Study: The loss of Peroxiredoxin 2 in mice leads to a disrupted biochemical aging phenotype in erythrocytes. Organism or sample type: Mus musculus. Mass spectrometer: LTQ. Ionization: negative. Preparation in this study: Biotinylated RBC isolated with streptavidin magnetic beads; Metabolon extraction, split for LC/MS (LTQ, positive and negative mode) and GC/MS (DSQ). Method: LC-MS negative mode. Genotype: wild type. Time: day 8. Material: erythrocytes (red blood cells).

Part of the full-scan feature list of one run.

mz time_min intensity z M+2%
302.8 1.12 1.6e4 1 19
455.0 1.19 3.0e4 1 11
135.1 1.22 5.1e4 - -
168.0 1.28 7.6e4 1 -
229.8 1.28 1.6e4 - -
661.9 1.32 6.4e5 1 5
218.1 1.39 3.6e4 1 -
194.8 1.41 2.8e4 1 -
133.2 1.41 7.9e5 1 -
178.9 1.41 5.0e4 1 -
224.1 1.44 2.0e4 1 -
138.1 1.52 5.0e4 - -
121.1 1.64 4.2e4 - -
435.0 1.79 7.9e4 1 10
193.1 1.84 1.6e4 1 -
240.1 1.89 3.8e4 1 -
435.0 1.89 4.3e4 1 8
122.4 1.89 1.7e4 - -
172.1 1.90 5.6e5 1 1
171.4 1.90 5.7e4 - -
218.0 1.90 3.0e4 1 -
345.0 1.90 1.7e4 1 3
208.2 2.14 1.8e6 1 2
417.0 2.14 3.1e5 1 5
253.9 2.14 1.3e5 1 -
625.9 2.14 4.3e4 1 10
253.3 2.14 2.7e4 - -
207.2 2.15 1.2e5 - -
625.4 2.15 2.5e4 - -
359.2 2.20 2.4e4 1 -
122.9 2.65 7.7e4 - -
171.1 2.76 1.8e4 - -
213.0 2.87 6.2e4 - -
274.8 2.87 4.4e4 1 -
198.1 2.90 2.7e6 1 -
200.1 2.90 8.5e5 1 1
396.8 2.90 1.8e5 1 -
398.8 2.90 1.2e5 1 18
243.7 2.90 1.1e5 1 -
259.6 2.90 6.1e4 1 -
261.8 2.90 2.3e4 1 -
245.9 2.91 3.5e4 1 3
106.4 2.95 2.4e4 - -
226.1 3.09 1.9e4 - -
242.0 3.13 4.4e5 1 -
244.0 3.13 4.2e5 1 1
486.7 3.13 5.1e4 1 -
488.7 3.13 2.0e4 1 3
484.7 3.14 2.8e4 - -
123.0 3.40 5.7e4 - -
143.2 3.66 3.4e4 - -
281.2 3.82 4.0e4 1 -
133.2 3.85 8.6e4 - -
158.3 4.05 4.5e6 1 1
204.1 4.05 5.9e4 1 4
157.4 4.05 6.0e5 - -
156.4 4.05 5.4e4 - -
203.3 4.05 1.6e4 - -
143.2 4.10 6.5e4 1 -
604.1 4.11 2.6e4 1 -
253.2 4.27 1.7e4 - -
106.4 4.32 3.2e4 - -
229.0 4.38 3.4e4 - -
106.4 4.41 3.2e4 - -
122.4 4.43 2.0e4 - -
211.1 4.56 2.8e4 - -
157.2 4.60 1.1e5 - -
293.1 4.65 1.8e5 1 3
243.2 4.68 3.2e5 1 2
288.9 4.68 1.7e4 1 13
145.0 4.71 5.1e4 - -
305.1 4.73 4.6e4 1 5
424.8 4.81 9.3e4 1 2
362.9 4.81 3.9e4 - -
311.1 4.81 3.4e4 1 -
313.2 4.85 3.2e4 1 22
190.3 4.93 6.4e6 1 1
189.4 4.93 1.7e6 - -
188.5 4.93 1.9e5 - -
236.1 4.93 1.2e5 1 -
381.1 4.93 3.6e4 1 -
235.1 4.93 2.8e4 - -
257.2 4.94 2.1e4 1 -
171.2 4.96 7.1e4 - -
297.2 4.96 1.3e5 1 -
645.1 5.01 2.1e4 1 11
339.2 5.01 2.1e4 1 -
474.7 5.02 8.7e4 1 1
412.9 5.02 4.1e4 1 -
257.2 5.04 2.1e4 1 -
447.2 5.07 1.7e4 1 29
279.2 5.07 8.0e4 1 -
271.2 5.07 5.0e4 1 -
292.0 5.07 2.0e4 - -
106.1 5.08 1.6e4 - -
339.2 5.09 8.6e4 1 -
330.6 5.10 2.0e4 - -
377.7 5.11 3.9e4 - -
316.3 5.11 1.9e4 - -
341.2 5.11 2.5e4 - -
335.2 5.11 1.7e4 1 -
277.1 5.12 6.6e5 1 -
338.7 5.12 2.5e5 - -
194.1 5.12 4.8e4 1 -
353.3 5.13 2.2e4 - -
149.2 5.14 4.5e4 - -
249.2 5.14 3.2e5 1 4
310.9 5.14 2.8e5 1 -
310.1 5.14 4.6e4 - -
263.2 5.14 2.7e4 - -
742.2 5.15 5.8e4 1 16
301.0 5.15 2.5e4 1 -
362.8 5.16 4.0e4 1 -
325.2 5.16 2.1e4 - -
317.2 5.17 3.6e5 - -
367.2 5.17 6.7e4 1 -
378.5 5.17 3.5e4 1 -
266.4 5.17 1.7e4 - -
726.3 5.18 3.2e4 1 16
290.2 5.19 1.6e4 - -
355.3 5.19 2.0e4 - -
305.2 5.19 1.7e4 1 -
402.1 5.20 3.0e4 - -
463.4 5.20 2.4e4 - -
464.1 5.20 1.7e4 - -
222.4 5.21 2.9e4 1 13
381.3 5.21 2.8e5 1 5
199.2 5.22 4.0e5 1 3
367.2 5.22 2.8e4 - -
330.6 5.23 3.0e4 - -
359.1 5.23 2.9e4 1 -
235.2 5.23 1.9e4 - -
646.1 5.23 2.8e5 1 8
632.1 5.23 4.4e4 1 13
322.5 5.23 2.1e4 - -
644.1 5.23 1.7e4 - -
269.4 5.24 3.4e4 - -
289.2 5.24 1.7e4 - -
456.5 5.25 6.0e5 1 -
412.9 5.25 1.3e5 1 -
474.4 5.25 3.7e4 - -
443.4 5.25 2.1e4 - -
455.4 5.26 7.6e4 - -
395.3 5.26 3.8e4 1 -
417.1 5.26 3.4e4 - -
453.3 5.26 3.4e4 1 -
444.2 5.26 2.7e4 - -
326.4 5.26 2.5e4 - -
477.9 5.26 2.1e4 - -
464.5 5.26 2.0e4 - -
418.1 5.26 1.9e4 - -
329.3 5.26 1.6e4 - -
265.2 5.26 3.7e4 1 -
357.1 5.26 3.7e4 - -
250.4 5.26 2.9e4 - -
397.3 5.26 2.9e4 - -
295.3 5.26 2.0e4 - -
297.3 5.27 9.9e4 1 -
296.3 5.27 6.4e4 - -
225.2 5.27 6.0e4 - -
175.0 5.27 2.9e4 - -
358.2 5.27 1.7e4 - -
439.4 5.28 2.1e4 - -
426.9 5.28 2.2e6 1 3
425.3 5.28 3.5e4 - -
379.1 5.28 2.4e4 - -
468.3 5.28 2.1e4 - -
532.3 5.28 1.8e4 - -
361.1 5.28 1.7e4 - -
213.2 5.29 3.8e7 1 1
258.9 5.29 8.2e5 1 2
426.2 5.29 4.5e5 - -
113.1 5.29 3.4e4 - -
273.9 5.29 3.3e4 - -
501.4 5.29 3.1e4 - -
103.2 5.29 2.4e4 - -
375.1 5.29 2.2e4 1 -
309.2 5.29 2.1e4 - -
512.4 5.29 2.0e4 - -
101.2 5.29 1.9e4 - -
496.9 5.29 1.7e4 - -
277.2 5.30 2.2e5 - -
310.4 5.30 1.1e5 - -
384.7 5.30 4.2e4 - -
328.3 5.30 4.1e4 - -
329.3 5.30 2.8e4 - -
372.3 5.30 2.7e4 - -
274.9 5.30 1.8e4 - -
267.3 5.30 1.7e4 - -
308.2 5.30 1.6e4 - -
338.9 5.30 1.9e5 - -
299.3 5.30 1.6e5 1 -
399.2 5.30 4.8e4 1 27
398.3 5.30 1.9e4 - -
359.3 5.31 5.2e4 1 -
385.2 5.32 1.4e5 1 -
409.4 5.32 5.7e4 1 -
275.2 5.32 2.3e4 - -
456.4 5.32 1.8e4 - -
311.3 5.32 2.1e5 1 11
